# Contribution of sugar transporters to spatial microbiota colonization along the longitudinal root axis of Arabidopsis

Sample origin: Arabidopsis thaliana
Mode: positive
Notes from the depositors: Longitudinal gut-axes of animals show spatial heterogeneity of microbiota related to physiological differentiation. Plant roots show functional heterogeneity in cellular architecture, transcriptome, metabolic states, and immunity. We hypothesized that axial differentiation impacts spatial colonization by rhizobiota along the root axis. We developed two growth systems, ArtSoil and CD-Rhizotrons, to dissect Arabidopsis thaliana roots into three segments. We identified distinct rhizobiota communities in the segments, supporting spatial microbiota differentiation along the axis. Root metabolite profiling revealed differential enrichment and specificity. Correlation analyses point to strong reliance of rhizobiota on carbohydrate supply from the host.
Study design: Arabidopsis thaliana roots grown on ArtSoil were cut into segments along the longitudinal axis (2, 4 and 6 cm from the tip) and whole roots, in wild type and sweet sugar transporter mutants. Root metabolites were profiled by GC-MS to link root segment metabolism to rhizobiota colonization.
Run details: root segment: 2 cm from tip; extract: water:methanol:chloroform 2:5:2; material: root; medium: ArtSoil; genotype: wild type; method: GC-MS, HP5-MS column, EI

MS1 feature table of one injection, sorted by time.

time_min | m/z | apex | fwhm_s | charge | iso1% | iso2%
23.16 | 67.055 | 1.1e4 | 2 | - | - | -
23.16 | 71.087 | 6.6e3 | 2 | - | - | -
23.16 | 157.103 | 5.8e3 | 2 | - | - | -
23.16 | 175.150 | 5.4e3 | 2 | 1 | 19 | -
23.16 | 341.323 | 4.8e3 | 2 | - | - | -
23.16 | 259.245 | 4.5e3 | 2 | - | - | -
23.16 | 106.077 | 4.4e3 | 2 | - | - | -
23.16 | 247.246 | 4.3e3 | 2 | 1 | 21 | -
23.16 | 137.134 | 3.9e3 | 2 | - | - | -
23.16 | 122.108 | 3.8e3 | 2 | - | - | -
23.16 | 207.212 | 3.1e3 | 4 | - | - | -
23.16 | 187.150 | 2.9e3 | 2 | - | - | -
23.16 | 118.077 | 2.9e3 | 2 | - | - | -
23.16 | 228.189 | 2.8e3 | 2 | - | - | -
23.16 | 174.142 | 2.8e3 | 2 | - | - | -
23.16 | 245.229 | 2.6e3 | 3 | 1 | 25 | -
23.16 | 191.181 | 2.6e3 | 2 | - | - | -
23.16 | 136.124 | 2.5e3 | 2 | - | - | -
23.17 | 273.259 | 3.0e3 | 2 | - | - | -
23.17 | 94.077 | 2.6e3 | 2 | - | - | -
23.18 | 193.000 | 3.8e3 | 2 | - | - | -
23.19 | 257.112 | 8.2e3 | 2 | - | - | -
23.19 | 159.070 | 6.7e3 | 2 | - | - | -
23.19 | 361.172 | 5.9e3 | 2 | - | - | -
23.19 | 328.034 | 3.4e3 | 4 | - | - | -
23.19 | 218.105 | 3.1e3 | 3 | - | - | -
23.19 | 362.171 | 2.5e3 | 2 | - | - | -
23.19 | 258.121 | 1.6e4 | 2 | 1 | 22 | 6
23.19 | 217.101 | 1.1e4 | 3 | - | - | -
23.19 | 232.117 | 6.6e3 | 2 | - | - | -
23.19 | 243.105 | 5.7e3 | 2 | 1 | 22 | -
23.19 | 169.071 | 2.6e3 | 1 | - | - | -
23.19 | 204.101 | 4.2e3 | 8 | - | - | -
23.19 | 191.091 | 3.8e3 | 4 | - | - | -
23.19 | 269.046 | 2.7e3 | 3 | - | - | -
23.24 | 403.044 | 2.8e3 | 3 | - | - | -
23.25 | 192.994 | 4.7e3 | 1 | - | - | -
23.26 | 329.033 | 2.7e3 | 2 | - | - | -
23.26 | 299.074 | 2.8e3 | 47 | - | - | -
23.27 | 328.033 | 3.4e3 | 6 | - | - | -
